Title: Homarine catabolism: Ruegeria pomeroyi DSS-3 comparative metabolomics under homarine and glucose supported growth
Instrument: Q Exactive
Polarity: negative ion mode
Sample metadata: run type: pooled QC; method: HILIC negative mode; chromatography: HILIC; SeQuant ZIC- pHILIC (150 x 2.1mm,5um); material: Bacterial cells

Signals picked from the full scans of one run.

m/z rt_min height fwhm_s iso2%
132.9532 9.38 8.2e4 38 -
89.0132 9.38 4.2e4 6 -
227.3111 9.38 4.1e4 29 -
237.0893 9.38 3.4e4 6 -
289.9086 9.38 3.3e4 7 -
71.0125 9.38 3.2e4 16 -
223.0285 9.40 2.3e5 27 -
130.9562 9.40 1.9e5 41 -
116.0341 9.40 6.5e4 69 -
317.0586 9.40 5.1e4 21 -
273.1012 9.40 3.8e4 18 -
282.0842 9.40 3.2e4 15 -
321.0528 9.40 3.0e4 21 -
84.0191 9.41 6.7e4 51 -
178.0613 9.41 3.9e4 6 -
215.0924 9.41 3.0e4 12 -
130.9951 9.43 2.0e5 39 -
319.0558 9.44 5.7e4 24 -
88.0391 9.44 3.1e4 8 -
146.0543 9.44 3.0e4 24 -
126.0298 9.44 3.0e4 9 -
227.0226 9.46 9.0e4 23 -
333.9155 9.46 5.5e4 35 -
121.0988 9.46 3.6e4 9 -
180.0659 9.46 3.4e4 7 -
258.9209 9.47 1.9e5 34 -
259.9208 9.47 4.5e4 31 -
318.0610 9.47 4.2e4 11 -
104.0242 9.47 3.6e4 10 -
392.8829 9.47 3.4e4 16 -
114.0548 9.47 3.3e4 9 -
315.9049 9.49 3.8e4 34 -
329.9226 9.50 1.6e5 32 -
311.9120 9.50 9.1e4 36 -
276.9316 9.50 7.7e4 33 -
103.0388 9.50 3.5e4 17 -
257.9245 9.52 7.5e4 19 -
210.0590 9.52 3.2e4 17 -
146.8657 9.54 1.4e5 34 -
61.0148 9.57 5.7e4 21 -
112.9980 9.58 1.3e5 72 -
406.9021 9.58 3.8e4 20 -
99.9689 9.58 3.7e4 23 -
144.9689 9.58 3.3e4 15 -
335.9019 9.58 3.0e4 9 -
332.9158 9.60 2.4e5 35 -
134.8640 9.60 2.1e5 55 -
196.0642 9.60 9.3e4 26 -
87.9714 9.60 5.6e4 11 -
311.1689 9.60 3.1e4 30 -
254.9973 9.61 1.1e5 12 -
128.0342 9.61 1.0e5 14 -
136.8620 9.61 9.4e4 53 -
108.9007 9.61 8.0e4 36 -
197.0506 9.61 6.0e4 12 -
84.9894 9.61 4.9e4 52 -
217.0356 9.61 4.6e4 13 -
253.0001 9.63 1.5e5 12 -
74.9389 9.63 6.7e4 22 -
252.9414 9.63 4.7e4 30 -
88.0027 9.64 2.5e5 60 -
195.0536 9.64 2.0e5 10 -
140.9748 9.64 8.2e4 22 -
68.9945 9.64 7.8e4 36 -
154.0170 9.64 6.6e4 11 -
364.8890 9.64 5.1e4 44 -
98.9728 9.64 4.7e4 30 -
148.8628 9.64 4.7e4 36 -
256.9944 9.64 4.4e4 9 -
123.9481 9.64 2.9e4 13 -
248.0540 9.66 1.3e5 39 -
142.9719 9.66 8.9e4 20 -
184.0067 9.66 8.7e4 48 -
172.0275 9.66 5.0e4 31 -
115.0865 9.66 4.4e4 10 -
193.9784 9.66 4.2e4 18 -
84.0272 9.66 3.5e4 9 -
130.0400 9.67 2.6e5 12 -
131.0354 9.67 2.6e5 18 -
133.0509 9.67 2.2e5 14 -
157.0511 9.67 2.0e5 13 -
147.0666 9.67 1.5e5 8 -
198.0778 9.67 1.0e5 12 -
116.0242 9.67 7.6e4 5 -
146.0350 9.67 7.4e4 10 -
89.0132 9.67 7.2e4 6 -
160.0507 9.67 6.7e4 6 -
390.8857 9.67 5.7e4 38 -
160.0738 9.67 4.6e4 7 -
203.1031 9.67 4.5e4 12 -
158.0462 9.67 4.0e4 7 -
110.0235 9.67 3.6e4 19 -
158.0349 9.67 3.0e4 8 -
198.9537 9.69 6.6e4 25 -
96.0554 9.69 6.3e4 6 -
289.1042 9.69 6.2e4 12 -
139.0502 9.69 5.2e4 11 -
89.9684 9.69 4.9e4 18 -
104.0242 9.69 4.6e4 7 -
186.0432 9.69 4.5e4 31 -
